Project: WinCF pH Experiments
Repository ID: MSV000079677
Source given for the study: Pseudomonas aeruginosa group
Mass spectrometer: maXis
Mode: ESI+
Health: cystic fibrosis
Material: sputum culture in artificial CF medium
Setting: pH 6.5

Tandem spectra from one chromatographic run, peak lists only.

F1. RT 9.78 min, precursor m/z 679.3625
# m/z Height
122.0115 0.08
175.0123 0.10
213.1690 0.08
214.1645 0.09
215.1410 0.16
223.0501 0.33
231.0789 0.10
243.1724 0.12
271.2073 0.26
272.2091 0.14
279.1140 0.43
280.1170 0.11
281.1277 0.09
335.1773 0.53
336.1807 0.09
397.0548 0.14
453.1240 0.34
509.1853 1.00
510.1876 0.27
537.4932 0.08
565.2477 0.61
566.2493 0.17
567.2472 0.09
621.3094 0.86
622.3132 0.41
643.2919 0.23
662.6776 0.08
677.4597 0.14

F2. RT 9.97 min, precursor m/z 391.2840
# m/z Height
84.0812 0.14
89.0578 0.12
97.0952 0.11
111.0787 0.09
124.0813 0.11
124.9982 0.18
125.0182 0.15
125.0576 0.10
141.1124 0.15
149.0219 1.00
169.0826 0.12
175.1508 0.09
177.1347 0.13
201.0908 0.12
225.1138 0.13
226.0961 0.11
232.1075 0.10
253.0974 0.10
263.2440 0.12
264.2720 0.12
281.1478 0.11
298.2212 0.12
310.1152 0.10
327.2244 0.13
349.2769 0.12
351.1894 0.11
375.4156 0.11
389.2216 0.15

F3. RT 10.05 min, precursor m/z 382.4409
# m/z Height
91.0499 0.15
95.0806 0.13
97.1031 0.25
109.1022 0.28
111.0378 0.12
121.0999 0.23
123.0789 0.12
129.0487 0.16
131.0868 0.13
135.1184 0.14
137.0963 0.14
144.0796 0.11
145.0997 0.15
151.1481 0.12
158.1883 0.15
163.1443 0.14
186.1085 0.15
193.1928 0.13
214.2544 0.13
223.1084 0.11
255.0844 0.14
257.2669 0.15
282.1723 0.12
296.3262 0.12
322.3063 0.12
324.3313 0.13
380.3246 0.13
382.4435 1.00

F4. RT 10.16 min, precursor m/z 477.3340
# m/z Height
81.0684 0.44
86.0983 0.46
96.0891 0.47
120.0761 0.43
123.1092 0.44
125.0961 0.59
141.1644 0.45
155.0786 0.46
161.1017 0.43
167.8880 0.44
193.1568 0.46
220.0930 0.48
235.0462 0.90
256.2682 0.54
256.2966 0.60
258.2767 0.49
268.2994 0.47
340.3304 0.60
347.1779 0.46
415.3759 0.49
428.2313 0.45
433.3017 0.52
433.3721 0.43
464.5209 0.61
474.4800 0.51
475.3710 1.00
475.4129 0.51
475.4871 0.48

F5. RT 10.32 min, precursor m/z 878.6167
# m/z Height
137.1291 0.12
184.0725 1.00
257.2446 0.11
264.2662 0.65
265.2445 0.15
265.2713 0.26
266.2805 0.11
268.0457 0.13
269.0001 0.16
272.2612 0.23
283.9946 0.13
305.9754 0.36
340.3746 0.11
425.3817 0.11
494.5564 0.14
506.4850 0.14
518.4894 0.60
519.4952 0.21
520.5034 0.16
522.6031 0.22
536.5015 0.72
537.5037 0.43
577.5176 0.11
698.5570 0.20
699.5590 0.16
701.5966 0.11
860.5974 0.29
861.6211 0.13

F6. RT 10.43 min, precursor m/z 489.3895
# m/z Height
104.0496 0.19
109.0746 0.19
111.1186 0.17
113.1288 0.20
118.0892 0.22
124.0821 0.17
132.1015 0.17
135.1137 0.17
149.0877 0.21
167.1420 0.20
177.0688 0.15
236.1469 0.15
297.0384 0.15
297.3365 0.20
317.1808 0.17
345.3247 0.22
354.3408 0.16
391.2787 0.19
414.3801 0.16
416.1544 0.20
420.2152 0.16
431.3140 0.18
441.3747 0.18
446.2408 0.23
487.1703 0.34
487.3664 0.30
487.4042 0.26
489.3824 1.00

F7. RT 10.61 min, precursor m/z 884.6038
# m/z Height
157.1649 0.05
161.1143 0.05
184.0721 0.15
184.1045 0.07
185.1281 0.05
209.2220 0.05
212.0203 0.07
227.2015 0.05
282.0820 0.06
282.2891 0.05
286.0185 0.07
287.9818 0.05
305.9806 0.14
306.9791 0.06
495.4692 0.05
495.5666 0.05
521.4599 0.05
521.4962 0.05
522.5988 0.08
536.5745 0.05
575.5251 0.07
591.5096 0.06
708.5900 0.05
725.4254 0.05
760.5764 0.06
880.7294 0.06
882.4866 0.08
884.6058 1.00

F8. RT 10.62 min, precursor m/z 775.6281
# m/z Height
110.0697 0.05
123.1164 0.04
124.9983 0.03
184.0731 1.00
185.0767 0.14
186.0768 0.06
361.2807 0.04
494.5695 0.08
495.5889 0.04
575.4990 0.04
597.4819 0.05
597.5170 0.03
633.3716 0.03
675.6330 0.04
721.4738 0.06
721.5864 0.03
773.8256 0.04

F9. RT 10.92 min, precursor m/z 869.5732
# m/z Height
124.0847 0.04
129.0898 0.03
150.0652 0.07
150.1117 0.03
165.1118 0.09
167.1028 0.04
203.1315 0.04
204.1022 0.03
205.1117 0.08
206.1340 0.07
207.1239 1.00
208.1108 0.16
209.1054 0.16
210.1116 0.03
212.1441 0.03
291.2200 0.03
520.5224 0.04
540.5250 0.03
541.5345 0.04
592.3821 0.03
682.6159 0.03

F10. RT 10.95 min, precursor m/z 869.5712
# m/z Height
111.9564 0.05
140.0497 0.04
150.0654 0.07
163.0506 0.04
165.1140 0.10
166.0987 0.10
166.1235 0.04
184.0758 0.11
204.0903 0.05
204.1220 0.07
206.0916 0.06
206.1268 0.06
207.1237 1.00
207.1626 0.04
208.1128 0.18
209.1054 0.14
209.1511 0.04
209.2655 0.04
230.0924 0.05
422.6805 0.05
523.5306 0.09
532.5906 0.04
540.5287 0.06
541.5356 0.05
542.5363 0.06
663.4489 0.05
782.5587 0.04
801.6806 0.04

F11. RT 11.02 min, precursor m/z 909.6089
# m/z Height
124.0860 0.44
125.0884 0.21
173.0710 0.14
184.0731 0.18
242.0915 0.12
242.2864 0.14
243.1132 0.10
244.1544 0.09
244.2054 0.11
245.1600 0.15
245.8577 0.13
246.1512 0.12
246.7717 0.14
247.1672 1.00
248.1661 0.30
249.1299 0.17
249.1630 0.10
268.0033 0.10
289.0927 0.10
305.9893 0.15
481.2545 0.10
602.5301 0.11
608.3826 0.10
643.3207 0.10
650.5304 0.10
665.4702 0.11
726.5181 0.10
837.6386 0.10

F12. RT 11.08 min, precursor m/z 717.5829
# m/z Height
86.0956 0.06
99.0737 0.05
106.8768 0.05
109.1027 0.08
184.0727 1.00
185.0739 0.08
208.0017 0.05
221.2267 0.05
252.2700 0.09
264.2680 0.15
265.2712 0.05
266.2555 0.06
282.2735 0.09
308.2941 0.05
375.2402 0.05
489.5268 0.06
506.5430 0.05
518.4897 0.08
519.4971 0.09
536.5123 0.06
551.1158 0.05
575.5045 0.13
576.4990 0.07
577.5115 0.27
578.5176 0.14
606.5471 0.06
663.4572 0.06
717.5907 0.08

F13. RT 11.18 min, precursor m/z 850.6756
# m/z Height
124.0910 0.10
137.1385 0.10
184.0723 0.62
185.0735 0.09
185.1120 0.10
201.1305 0.10
221.1354 0.09
227.1947 0.08
255.2336 0.10
274.2418 0.10
360.0491 0.10
361.8791 0.10
468.5024 0.08
482.5198 0.16
494.5687 0.08
502.4940 0.10
506.3289 0.10
522.5953 0.10
523.6003 0.13
531.5355 0.10
550.4866 0.09
575.5044 0.09
577.4599 0.13
578.4093 0.09
784.5667 0.09
792.4929 0.09
829.6441 0.10
850.6747 1.00

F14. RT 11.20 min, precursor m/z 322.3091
# m/z Height
103.0503 0.10
110.0586 0.14
111.0704 0.11
115.0566 0.10
115.1121 0.17
146.0307 0.12
152.1051 0.13
159.1172 0.10
166.0991 0.12
175.1272 0.10
179.1006 0.13
180.1076 0.10
207.1741 0.20
221.1027 0.10
240.1222 0.10
263.1980 0.10
264.1157 0.11
277.2520 0.14
279.1019 0.12
280.0991 0.17
281.1547 0.10
283.1212 0.10
303.2750 0.11
319.3084 0.10
320.1803 0.12
320.2610 0.14
320.3037 0.20
322.3094 1.00

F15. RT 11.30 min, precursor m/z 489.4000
# m/z Height
100.0199 0.40
110.0567 0.39
125.0783 0.38
130.0850 0.43
135.1114 0.39
166.1020 0.37
219.1803 0.40
234.2202 0.53
240.2703 0.37
241.2695 0.37
247.1716 0.42
251.0746 0.38
292.2444 0.56
305.2202 0.53
305.3105 0.41
335.2778 0.42
345.2400 0.47
361.3120 0.48
405.3297 0.42
443.3145 0.38
443.3789 0.37
446.4139 0.42
478.8940 0.44
486.3394 0.65
487.3556 1.00
487.4112 0.80
487.5064 0.76
489.3942 0.50

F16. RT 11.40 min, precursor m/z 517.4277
# m/z Height
97.1012 0.35
119.0849 0.53
123.0943 0.40
124.0885 0.42
125.0682 0.36
149.0804 0.33
151.1408 0.34
163.1138 0.43
193.1126 0.36
193.1927 0.34
212.2346 0.32
233.1931 0.33
271.3223 0.36
310.1609 0.43
355.2951 0.35
356.2791 0.40
419.4087 0.38
434.6808 0.33
471.4046 0.57
477.4054 0.43
487.6905 0.44
509.4510 0.38
514.3758 0.40
514.5295 0.67
515.1404 0.53
515.3516 0.37
515.4387 1.00
515.5293 0.56

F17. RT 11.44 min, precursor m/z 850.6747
# m/z Height
89.0578 0.06
182.1971 0.05
184.0730 0.19
230.1372 0.05
247.1590 0.05
273.2187 0.05
283.9948 0.05
284.9940 0.05
299.1661 0.06
301.1015 0.06
310.3149 0.07
373.2735 0.05
378.1900 0.05
402.2618 0.06
466.5292 0.05
483.5421 0.06
494.4431 0.06
495.5620 0.10
517.1609 0.06
575.5011 0.06
577.4675 0.06
663.6302 0.05
782.5458 0.06
794.6008 0.05
841.1398 0.06
841.9875 0.06
846.7296 0.06
850.6706 1.00

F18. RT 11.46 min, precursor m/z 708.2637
# m/z Height
102.0751 0.10
133.0839 0.10
144.1179 0.09
176.1179 0.09
184.0747 0.25
291.2329 0.10
349.2184 0.11
541.0276 0.08
564.5082 0.14
565.5550 0.09
566.5660 0.10
627.5875 0.09
655.5396 0.08
663.4529 0.23
664.4492 0.18
665.3989 0.09
667.2377 1.00
668.2418 0.31
668.7412 0.09
669.2335 0.31
670.2450 0.17
704.6594 0.14
704.8015 0.15
705.8168 0.14
706.4719 0.22
706.5370 0.10
706.6565 0.12
708.2631 0.54

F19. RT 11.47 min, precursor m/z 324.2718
# m/z Height
86.0043 0.12
100.0200 0.11
105.0762 0.11
107.0620 0.14
107.0826 0.14
109.0726 0.16
112.0182 0.22
126.0362 0.13
136.1092 0.14
139.0774 0.13
146.0261 0.12
155.0688 0.11
184.1046 0.11
186.2171 0.11
199.0723 0.15
219.1388 0.13
225.1112 0.12
240.0914 0.11
266.1486 0.11
279.1056 0.11
279.1919 0.13
281.2083 0.11
292.2209 0.11
292.2991 0.12
311.1247 0.11
322.1852 0.11
322.3101 0.13
324.2716 1.00

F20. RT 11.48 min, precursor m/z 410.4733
# m/z Height
95.0809 0.09
106.0650 0.09
107.0479 0.12
111.0938 0.13
124.0848 0.09
130.1626 0.10
133.1046 0.09
142.1373 0.09
152.0591 0.08
155.1113 0.08
160.0670 0.09
165.1261 0.09
184.0728 0.17
186.1254 0.10
186.2233 0.10
197.0976 0.10
210.1583 0.08
242.1418 0.08
261.2911 0.09
270.3131 0.08
275.0760 0.08
278.1407 0.08
294.1992 0.08
332.2444 0.08
350.2550 0.10
351.2544 0.14
351.2875 0.10
410.4706 1.00

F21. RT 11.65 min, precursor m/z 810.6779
# m/z Height
54.9133 0.07
93.0677 0.07
127.1454 0.07
130.0964 0.06
133.0927 0.07
135.0768 0.06
137.0989 0.07
169.1293 0.06
184.0741 1.00
185.0755 0.08
199.1647 0.06
218.1393 0.06
264.2662 0.10
265.2789 0.11
290.2939 0.06
292.2717 0.06
301.2190 0.06
339.2986 0.06
398.3291 0.07
603.5338 0.06
625.5196 0.13
631.6312 0.07
708.6167 0.06
749.5070 0.08
750.5021 0.06
796.6876 0.08
808.5784 0.41
808.6302 0.11

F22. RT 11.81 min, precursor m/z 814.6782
# m/z Height
84.8962 0.04
93.0811 0.04
167.0648 0.04
184.0726 1.00
185.0735 0.08
208.0017 0.04
252.2670 0.05
252.3106 0.04
253.2619 0.05
264.2690 0.27
265.2705 0.05
282.2736 0.06
303.1814 0.04
326.2686 0.04
467.2292 0.04
605.5978 0.05
616.6006 0.16
617.6052 0.10
618.6118 0.04
634.6180 0.09
635.6217 0.06
656.6119 0.06
723.5630 0.04
725.7087 0.04
753.5430 0.06
796.6619 0.05
797.6952 0.05
811.6023 0.04

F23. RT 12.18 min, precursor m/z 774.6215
# m/z Height
86.0946 0.06
87.9489 0.08
104.1043 0.06
147.1233 0.06
160.1066 0.09
184.0729 1.00
185.0753 0.13
185.1037 0.09
186.0759 0.12
264.2901 0.06
304.2762 0.07
387.2977 0.08
439.4098 0.07
463.3704 0.10
510.5571 0.06
511.4225 0.06
573.5762 0.06
629.5455 0.08
631.5594 0.08
633.5789 0.09
634.5854 0.10
720.5828 0.06
729.6448 0.06
749.2932 0.07
770.0517 0.07
771.4445 0.10
772.6118 0.12
774.6148 0.11

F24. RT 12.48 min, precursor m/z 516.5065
# m/z Height
86.0948 0.47
95.0838 0.39
120.0960 0.43
132.0995 0.42
163.1472 0.46
165.1566 0.41
179.1862 0.40
196.1748 0.35
215.1146 0.40
226.8746 0.58
227.2191 0.37
235.2105 0.36
254.2823 0.35
264.2650 0.37
272.2543 0.38
280.1331 0.35
284.2637 0.68
309.2731 0.39
406.4760 0.36
423.5109 0.42
440.0945 0.45
479.4116 0.58
489.2249 0.46
513.4725 0.54
513.5152 0.54
513.5718 0.54
514.2868 0.41
514.5329 1.00

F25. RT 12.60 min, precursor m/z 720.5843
# m/z Height
86.1037 0.09
118.0826 0.08
138.0359 0.07
147.9924 0.07
155.1155 0.08
181.1547 0.06
184.0733 1.00
185.0761 0.10
199.1279 0.07
205.1105 0.08
237.1832 0.07
247.2088 0.07
263.2535 0.06
266.2486 0.07
268.2601 0.07
454.5125 0.07
468.5145 0.07
480.5190 0.19
487.3212 0.07
510.4065 0.07
510.5708 0.08
518.4179 0.08
536.5940 0.08
577.5208 0.13
578.5231 0.14
605.5469 0.11
661.5113 0.07
717.4638 0.07

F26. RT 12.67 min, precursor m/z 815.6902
# m/z Height
82.9007 0.04
93.0658 0.04
166.1028 0.04
175.1352 0.05
176.1442 0.04
184.0733 1.00
185.0768 0.08
264.2682 0.24
265.2671 0.04
271.9750 0.05
279.0921 0.04
335.1214 0.04
339.3009 0.04
365.2181 0.04
373.4005 0.04
494.5487 0.04
512.5677 0.04
604.6097 0.04
614.6128 0.06
616.5992 0.14
617.6239 0.06
632.6317 0.04
634.6196 0.04
703.6778 0.05
705.1761 0.04
738.5424 0.04
797.6653 0.05
811.5593 0.04

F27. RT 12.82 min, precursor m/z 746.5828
# m/z Height
83.0582 0.07
101.0723 0.05
124.0834 0.05
125.1339 0.06
162.1404 0.07
163.1138 0.07
179.1592 0.05
184.0730 1.00
184.1094 0.07
259.0106 0.05
265.2411 0.06
267.1903 0.06
306.2786 0.07
325.2822 0.05
424.3734 0.07
480.5034 0.09
494.5625 0.07
510.5558 0.05
522.5897 0.09
537.5855 0.06
561.4773 0.08
584.5876 0.05
603.5292 0.15
605.5460 0.14
606.5511 0.08
614.4746 0.06
733.4622 0.06
744.8177 0.06

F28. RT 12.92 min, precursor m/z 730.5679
# m/z Height
97.1011 0.10
108.0844 0.11
135.1136 0.13
139.1499 0.09
144.0747 0.08
184.0735 1.00
230.1432 0.09
237.1374 0.08
327.2245 0.08
327.2536 0.08
336.2538 0.10
339.2887 0.40
348.2602 0.08
369.2022 0.08
392.2957 0.08
405.2534 0.10
435.2859 0.08
522.5996 0.10
527.3226 0.10
589.5251 0.10
589.5891 0.09
590.5554 0.12
591.5697 0.18
592.5009 0.11
606.5590 0.09
607.5659 0.10
629.5301 0.08
727.5949 0.09

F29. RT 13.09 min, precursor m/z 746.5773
# m/z Height
101.0664 0.05
104.1146 0.05
121.0607 0.05
168.0944 0.06
183.8353 0.05
184.0729 1.00
185.0775 0.05
227.2009 0.05
267.3077 0.05
308.2878 0.07
309.2868 0.05
317.2591 0.05
325.2648 0.07
385.2805 0.05
461.4604 0.05
494.5718 0.05
508.5818 0.05
577.4924 0.05
603.5304 0.17
605.5493 0.22
606.5552 0.15
606.6708 0.06
607.5638 0.08
615.2839 0.05
703.6259 0.05
744.6008 0.05
744.7742 0.05
746.5814 0.05

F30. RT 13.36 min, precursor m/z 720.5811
# m/z Height
95.0824 0.06
98.9848 0.07
101.0742 0.07
109.1036 0.07
125.0005 0.06
135.1136 0.06
140.1130 0.06
152.0438 0.08
184.0733 1.00
185.0743 0.06
187.0805 0.07
264.2722 0.14
283.2784 0.06
306.2836 0.05
308.2923 0.11
363.1732 0.05
375.0306 0.06
422.1200 0.06
440.7608 0.06
537.5049 0.05
577.4101 0.06
577.5176 0.14
577.6202 0.07
578.5198 0.21
579.0783 0.06
579.5241 0.07
623.3411 0.06
720.5718 0.06

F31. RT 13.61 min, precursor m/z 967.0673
# m/z Height
143.9937 0.13
151.1554 0.11
205.0880 0.09
212.9969 0.10
214.8430 0.09
227.8752 0.08
249.8634 0.09
258.8603 0.12
295.1229 0.10
342.9207 0.09
399.9211 0.09
505.1217 0.13
520.1807 0.08
618.8086 0.10
691.8267 0.10
784.5997 0.10
804.6088 0.10
840.3793 0.10
878.7416 0.10
882.5818 0.14
906.7564 0.11
922.0082 1.00
922.1157 0.12
922.1863 0.10
922.2291 0.10
923.0092 0.37
923.4308 0.08
925.6248 0.10
